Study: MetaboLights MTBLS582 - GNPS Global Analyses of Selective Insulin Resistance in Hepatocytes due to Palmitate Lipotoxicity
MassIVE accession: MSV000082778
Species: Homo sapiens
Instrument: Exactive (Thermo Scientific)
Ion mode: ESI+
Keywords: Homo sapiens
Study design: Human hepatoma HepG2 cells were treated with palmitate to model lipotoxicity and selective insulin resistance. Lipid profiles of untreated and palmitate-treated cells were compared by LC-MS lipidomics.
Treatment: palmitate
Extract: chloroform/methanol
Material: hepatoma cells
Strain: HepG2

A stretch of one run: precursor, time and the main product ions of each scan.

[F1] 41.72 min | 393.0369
149.023 Th, 44.7;
150.027 Th, 30.3;
151.028 Th, 8.0;
217.018 Th, 100.0;
324.936 Th, 5.8;
393.036 Th, 19.8

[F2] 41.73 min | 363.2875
89.060 Th, 11.8;
90.977 Th, 100.0;
151.096 Th, 5.6;
158.964 Th, 37.4;
164.921 Th, 39.0;
244.902 Th, 7.4;
250.922 Th, 6.2;
294.878 Th, 9.5;
349.701 Th, 6.9;
363.287 Th, 81.7

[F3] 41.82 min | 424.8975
89.060 Th, 19.6;
90.977 Th, 100.0;
133.086 Th, 4.8;
220.935 Th, 85.3;
288.922 Th, 19.0;
357.146 Th, 5.2

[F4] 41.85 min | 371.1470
78.112 Th, 3.2;
89.060 Th, 26.0;
116.968 Th, 31.0;
133.086 Th, 20.7;
165.078 Th, 4.2;
195.036 Th, 54.7;
225.769 Th, 4.1;
268.262 Th, 4.3;
371.146 Th, 100.0

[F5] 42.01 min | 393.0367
149.023 Th, 38.1;
150.027 Th, 29.3;
151.028 Th, 9.5;
217.018 Th, 100.0;
393.036 Th, 18.1

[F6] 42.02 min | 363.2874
89.060 Th, 11.1;
90.977 Th, 100.0;
94.113 Th, 5.0;
158.964 Th, 43.9;
164.921 Th, 30.0;
244.901 Th, 8.0;
252.304 Th, 4.7;
288.226 Th, 4.7;
363.287 Th, 52.5

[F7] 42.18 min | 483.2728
80.031 Th, 3.9;
90.977 Th, 17.5;
220.935 Th, 11.0;
278.893 Th, 6.8;
483.272 Th, 100.0

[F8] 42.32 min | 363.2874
80.948 Th, 5.1;
82.945 Th, 4.6;
89.060 Th, 19.0;
90.977 Th, 100.0;
116.933 Th, 4.3;
128.044 Th, 4.8;
158.964 Th, 42.5;
164.920 Th, 28.1;
196.215 Th, 4.8;
234.794 Th, 4.9;
294.878 Th, 9.3;
318.827 Th, 5.8;
363.288 Th, 53.5

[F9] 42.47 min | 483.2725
90.977 Th, 11.7;
220.935 Th, 10.3;
322.652 Th, 5.4;
351.181 Th, 5.2;
483.272 Th, 100.0

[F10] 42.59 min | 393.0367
149.023 Th, 54.6;
150.027 Th, 30.1;
151.028 Th, 10.3;
217.018 Th, 100.0;
324.937 Th, 6.2;
393.037 Th, 22.8

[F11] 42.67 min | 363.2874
89.060 Th, 9.4;
90.977 Th, 100.0;
158.964 Th, 46.5;
164.921 Th, 19.2;
201.962 Th, 4.3;
294.880 Th, 6.7;
329.934 Th, 4.9;
363.288 Th, 56.2

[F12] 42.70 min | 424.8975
89.061 Th, 27.9;
90.977 Th, 100.0;
105.024 Th, 4.2;
133.086 Th, 14.0;
220.935 Th, 95.1;
288.923 Th, 29.2

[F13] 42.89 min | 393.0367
149.024 Th, 50.1;
150.027 Th, 29.9;
151.029 Th, 9.2;
217.018 Th, 100.0;
393.035 Th, 15.8

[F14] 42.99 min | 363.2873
89.060 Th, 9.8;
90.977 Th, 100.0;
158.964 Th, 37.5;
164.920 Th, 22.0;
189.919 Th, 4.5;
280.330 Th, 4.5;
294.877 Th, 6.9;
363.287 Th, 55.9

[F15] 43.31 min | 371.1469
81.103 Th, 3.4;
87.093 Th, 2.8;
89.060 Th, 25.5;
116.968 Th, 21.1;
133.086 Th, 7.1;
195.036 Th, 46.1;
371.147 Th, 100.0

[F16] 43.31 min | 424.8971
89.060 Th, 17.3;
90.977 Th, 100.0;
133.086 Th, 16.4;
220.935 Th, 84.1;
288.921 Th, 19.1

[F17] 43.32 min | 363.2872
80.949 Th, 4.1;
89.060 Th, 15.6;
90.977 Th, 100.0;
92.105 Th, 4.1;
158.964 Th, 38.5;
164.921 Th, 15.7;
363.288 Th, 47.1

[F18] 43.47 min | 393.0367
89.060 Th, 7.1;
149.023 Th, 56.9;
150.027 Th, 36.6;
151.028 Th, 12.2;
217.018 Th, 100.0;
393.036 Th, 18.5

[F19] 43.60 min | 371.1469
75.050 Th, 2.6;
89.060 Th, 29.9;
116.968 Th, 19.9;
133.086 Th, 12.8;
159.857 Th, 3.2;
195.036 Th, 42.0;
240.155 Th, 3.5;
268.263 Th, 6.9;
329.006 Th, 4.1;
345.727 Th, 3.1;
371.146 Th, 100.0

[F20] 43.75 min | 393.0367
89.060 Th, 7.2;
149.023 Th, 50.2;
150.027 Th, 31.4;
151.028 Th, 9.8;
217.018 Th, 100.0;
324.938 Th, 7.6;
393.035 Th, 17.2

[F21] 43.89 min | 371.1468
89.060 Th, 18.8;
106.860 Th, 2.7;
116.968 Th, 18.8;
133.086 Th, 12.6;
150.868 Th, 2.8;
195.036 Th, 36.6;
222.896 Th, 3.6;
260.234 Th, 2.8;
268.264 Th, 4.0;
310.998 Th, 3.2;
347.249 Th, 3.2;
371.146 Th, 100.0

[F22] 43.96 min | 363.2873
89.060 Th, 12.4;
90.977 Th, 100.0;
158.964 Th, 40.0;
164.921 Th, 18.9;
197.007 Th, 4.2;
240.959 Th, 4.3;
363.287 Th, 55.0

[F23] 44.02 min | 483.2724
80.949 Th, 10.9;
90.977 Th, 19.1;
109.065 Th, 5.4;
220.934 Th, 8.0;
288.921 Th, 9.4;
483.272 Th, 100.0

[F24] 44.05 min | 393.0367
149.023 Th, 51.7;
150.027 Th, 32.9;
151.028 Th, 8.4;
217.018 Th, 100.0;
324.937 Th, 5.8;
393.036 Th, 15.4

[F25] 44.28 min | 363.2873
89.060 Th, 15.5;
90.977 Th, 100.0;
158.964 Th, 34.6;
164.921 Th, 8.6;
363.288 Th, 49.3

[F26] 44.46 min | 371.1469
89.060 Th, 23.1;
112.098 Th, 3.4;
116.968 Th, 15.3;
133.086 Th, 5.3;
170.951 Th, 4.0;
195.036 Th, 31.7;
268.264 Th, 4.0;
371.147 Th, 100.0

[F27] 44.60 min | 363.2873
80.949 Th, 6.1;
89.060 Th, 15.1;
90.977 Th, 100.0;
133.087 Th, 4.2;
158.964 Th, 42.9;
164.921 Th, 15.7;
303.193 Th, 4.2;
321.239 Th, 4.7;
363.287 Th, 63.3

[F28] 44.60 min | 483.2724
80.949 Th, 10.8;
90.977 Th, 18.6;
174.887 Th, 4.2;
194.936 Th, 4.5;
207.911 Th, 4.2;
220.934 Th, 5.3;
278.894 Th, 9.1;
288.923 Th, 4.7;
423.417 Th, 4.6;
483.272 Th, 100.0

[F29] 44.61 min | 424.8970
89.060 Th, 28.2;
90.977 Th, 100.0;
133.086 Th, 14.8;
220.935 Th, 97.9;
288.922 Th, 16.9;
357.147 Th, 4.1

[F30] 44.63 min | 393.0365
89.060 Th, 6.8;
149.023 Th, 54.2;
150.027 Th, 42.2;
151.029 Th, 14.1;
217.018 Th, 100.0;
393.037 Th, 19.1
